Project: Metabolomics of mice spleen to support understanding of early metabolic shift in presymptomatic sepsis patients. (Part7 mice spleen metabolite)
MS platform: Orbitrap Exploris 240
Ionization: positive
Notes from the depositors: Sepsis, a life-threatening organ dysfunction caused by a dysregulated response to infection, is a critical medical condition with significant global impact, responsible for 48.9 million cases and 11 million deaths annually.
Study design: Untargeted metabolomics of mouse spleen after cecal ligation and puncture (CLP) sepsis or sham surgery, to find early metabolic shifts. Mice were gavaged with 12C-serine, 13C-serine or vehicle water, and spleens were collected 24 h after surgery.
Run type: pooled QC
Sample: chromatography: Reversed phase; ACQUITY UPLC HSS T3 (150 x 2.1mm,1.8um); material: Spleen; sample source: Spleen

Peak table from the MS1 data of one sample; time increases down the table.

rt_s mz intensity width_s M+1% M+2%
274 319.161 3.9e5 3 - -
274 563.015 3.2e5 3 - -
274 563.183 2.9e5 2 - -
274 844.020 2.9e5 5 - -
275 619.876 6.1e5 4 - -
275 619.625 5.0e5 2 98 -
275 702.397 4.2e5 3 - -
275 334.701 3.6e5 3 - -
275 684.710 3.1e5 3 - -
275 627.736 2.8e5 3 - -
275 408.190 2.5e6 3 35 -
275 310.140 2.4e6 3 11 -
275 229.118 1.9e6 3 - -
275 297.108 1.6e6 3 - -
275 290.135 1.4e6 3 - -
275 761.453 1.2e6 2 - -
275 197.090 1.2e6 3 - -
275 143.082 9.6e5 3 - -
275 272.124 8.1e5 3 - -
275 347.229 6.4e5 2 - -
275 407.686 5.9e5 3 - -
275 627.652 4.7e5 3 - -
275 307.169 4.6e5 3 - -
275 282.142 4.5e5 3 - -
275 115.087 4.0e5 3 - -
275 147.076 3.4e5 3 - -
276 283.129 2.3e6 3 - -
276 86.096 1.6e6 3 - -
276 346.172 1.3e6 3 - -
276 249.108 7.9e5 3 - -
276 461.272 5.6e5 3 - -
276 284.122 5.6e5 3 - -
276 215.139 4.2e5 3 - -
276 648.632 3.9e5 3 - -
276 648.884 3.3e5 3 - -
277 245.077 2.6e6 3 - -
277 388.255 1.3e6 3 - -
277 340.198 9.8e5 4 - -
277 255.132 5.7e5 3 - -
277 666.440 5.1e5 3 - -
277 649.598 4.7e5 3 - -
277 468.220 4.6e5 3 - -
277 666.189 4.2e5 3 109 -
277 345.002 3.9e5 3 - -
277 533.353 3.7e5 3 - -
277 649.396 3.2e5 2 - -
277 150.058 1.3e6 3 - -
277 90.055 1.1e6 3 - -
277 112.051 1.1e6 3 - -
277 338.075 7.7e5 3 - -
277 540.986 7.0e5 3 76 -
277 219.097 6.3e5 3 - -
277 243.077 4.0e5 3 - -
277 130.050 3.5e5 3 - -
277 402.246 2.9e5 3 - -
278 277.103 1.6e6 3 - -
278 222.656 9.8e5 3 - -
278 259.092 5.4e5 3 - -
278 546.325 4.2e5 3 - -
278 258.174 3.4e5 4 - -
279 215.103 2.9e6 3 10 -
279 332.076 1.8e6 3 - -
279 331.234 8.5e5 3 - -
279 286.187 7.0e5 3 - -
279 292.151 6.1e5 3 - -
279 564.665 5.2e5 3 94 -
279 525.165 3.4e5 3 - -
279 278.117 2.9e6 3 - -
279 296.172 8.7e5 3 - -
279 629.996 5.7e5 3 - -
279 630.196 5.5e5 3 - -
279 261.090 5.4e5 3 - -
279 787.243 3.7e5 3 65 -
279 525.331 3.3e5 3 - -
279 244.171 2.9e5 3 - -
280 506.955 2.0e6 2 75 -
280 373.256 1.1e6 3 - -
280 248.653 4.5e5 2 - -
280 667.409 3.8e5 2 - -
280 667.209 3.0e5 5 - -
280 317.218 2.9e5 4 - -
280 261.109 2.9e5 3 - -
281 624.394 1.9e6 3 34 10
281 282.142 5.7e5 3 - -
281 697.957 5.3e5 3 66 -
281 697.790 5.2e5 3 86 -
281 598.392 5.0e5 3 - -
281 375.235 3.9e5 3 - -
281 837.346 3.2e5 3 - -
281 598.535 3.2e5 3 - -
281 147.076 2.9e5 3 - -
281 235.129 1.8e6 3 - -
281 204.087 6.0e5 3 - -
281 593.376 4.1e5 3 - -
281 604.377 3.8e5 3 - -
281 236.113 3.8e5 3 - -
281 755.221 3.0e5 4 54 -
281 332.193 2.8e5 3 - -
282 335.177 2.0e6 3 - -
282 265.085 1.4e6 3 - -
282 406.220 9.9e5 3 - -
282 303.166 7.6e5 3 - -
282 592.972 5.4e5 3 - -
282 203.613 4.0e5 3 - -
282 593.173 3.9e5 3 - -
282 740.963 3.8e5 5 - -
282 592.772 3.8e5 3 - -
282 317.182 3.6e5 3 - -
282 669.346 3.6e5 3 - -
282 604.578 3.3e5 3 - -
282 740.714 2.9e5 3 139 -
282 755.470 2.8e5 3 - -
283 222.656 9.2e5 3 - -
283 559.320 8.6e5 3 - -
283 265.687 8.5e5 3 - -
283 530.366 7.4e5 3 - -
283 398.478 6.0e5 3 - -
283 371.745 3.6e5 3 - -
283 241.155 3.1e5 36 - -
283 795.448 2.3e6 3 90 -
283 568.976 1.1e6 3 - -
283 695.825 9.4e5 3 - -
283 642.333 7.1e5 3 - -
283 642.059 6.2e5 4 - -
283 347.229 5.7e5 3 - -
283 696.225 5.3e5 3 - -
283 579.687 5.3e5 3 77 -
283 642.424 5.2e5 3 - -
283 398.227 5.1e5 3 - -
283 706.566 4.7e5 3 - -
283 784.627 4.5e5 4 - -
283 124.053 4.2e5 3 - -
283 185.165 3.6e5 3 - -
283 642.516 3.5e5 3 58 -
283 706.665 3.2e5 3 - -
283 644.024 2.7e5 4 - -
284 695.623 1.0e6 3 - -
284 706.366 9.8e5 5 - -
284 642.242 9.2e5 4 - -
284 580.021 9.1e5 3 - -
284 706.165 9.0e5 3 - -
284 696.024 8.3e5 3 - -
284 725.972 8.2e5 3 93 -
284 719.172 7.9e5 3 - -
284 706.265 7.8e5 4 - -
284 653.884 7.7e5 3 - -
284 642.150 7.6e5 3 - -
284 579.854 7.5e5 3 54 -
284 706.466 7.3e5 4 - -
284 715.135 7.0e5 3 - -
284 645.420 6.4e5 3 177 -
284 652.784 5.1e5 3 - -
284 643.823 5.1e5 3 - -
284 643.923 5.1e5 3 - -
284 869.278 4.9e5 3 - -
284 653.793 4.7e5 3 - -
284 869.529 4.6e5 3 - -
284 643.723 4.4e5 4 - -
284 695.423 4.3e5 3 - -
284 90.055 4.1e5 3 - -
284 653.974 4.0e5 5 - -
284 784.515 3.7e5 4 139 -
284 581.080 3.6e5 3 - -
284 654.065 3.6e5 4 - -
284 272.160 3.3e5 3 - -
284 653.701 3.2e5 3 - -
284 882.581 3.2e5 3 - -
284 114.055 3.0e5 3 - -
285 251.106 2.3e6 3 - -
285 726.348 1.2e6 3 - -
285 726.222 1.2e6 3 - -
285 645.643 1.1e6 3 - -
285 343.209 9.6e5 3 - -
285 245.113 9.2e5 3 - -
285 726.097 9.2e5 3 58 -
285 645.532 8.5e5 4 85 -
285 829.825 7.7e5 3 - -
285 829.968 6.3e5 3 - -
285 719.271 6.2e5 3 - -
285 815.476 6.1e5 3 - -
285 263.124 6.0e5 3 - -
285 396.222 6.0e5 3 26 -
285 718.971 5.7e5 3 59 -
285 652.582 5.6e5 3 - -
285 652.382 5.2e5 3 - -
285 829.682 5.1e5 3 - -
285 719.373 5.0e5 4 - -
285 416.262 4.7e5 3 - -
285 811.727 4.0e5 3 - -
285 676.607 4.0e5 5 - -
285 676.774 4.0e5 2 - -
285 645.978 4.0e5 3 - -
285 719.071 3.7e5 3 - -
285 581.180 3.7e5 3 - -
285 652.984 3.7e5 3 - -
285 643.623 3.5e5 3 - -
285 311.623 3.5e5 3 - -
285 714.915 3.5e5 4 152 -
285 581.380 3.3e5 2 - -
285 715.025 3.2e5 4 87 -
